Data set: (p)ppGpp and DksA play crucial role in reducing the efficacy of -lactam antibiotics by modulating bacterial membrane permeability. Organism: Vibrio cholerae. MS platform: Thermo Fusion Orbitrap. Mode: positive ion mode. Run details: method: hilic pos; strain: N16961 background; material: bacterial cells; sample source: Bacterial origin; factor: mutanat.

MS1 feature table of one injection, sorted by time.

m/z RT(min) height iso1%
373.2449 2.81 1.6e4 -
244.7870 2.81 1.6e4 -
268.0493 2.81 1.5e4 -
394.6493 2.81 1.4e4 -
322.7139 2.81 1.3e4 -
348.1953 2.81 1.0e4 -
466.5848 2.81 7.4e3 -
284.2948 2.81 7.1e3 -
525.2808 2.81 6.5e3 -
408.6262 2.81 6.3e3 -
170.8544 2.81 6.0e3 -
408.1299 2.81 6.0e3 -
215.1254 2.81 5.9e3 -
721.5068 2.81 5.7e3 -
134.0271 2.81 5.7e3 -
178.0355 2.81 5.6e3 -
384.7723 2.81 4.6e3 -
74.0966 2.84 6.2e4 -
114.8928 2.84 5.2e4 -
143.1179 2.84 5.1e4 -
520.1901 2.84 4.0e4 24
166.0724 2.84 2.9e4 -
796.7846 2.84 2.8e4 -
189.0734 2.84 2.7e4 -
260.7609 2.84 2.7e4 -
114.8939 2.84 2.5e4 -
262.7581 2.84 2.5e4 -
798.7817 2.84 2.4e4 -
794.7874 2.84 2.2e4 -
779.8494 2.84 2.0e4 -
205.0473 2.84 1.9e4 -
334.6933 2.84 1.9e4 -
246.7840 2.84 1.7e4 -
838.6430 2.84 1.7e4 -
275.0750 2.84 1.6e4 -
318.7195 2.84 1.5e4 -
840.6404 2.84 1.3e4 -
801.7397 2.84 1.3e4 -
253.0931 2.84 1.3e4 -
270.1043 2.84 1.2e4 -
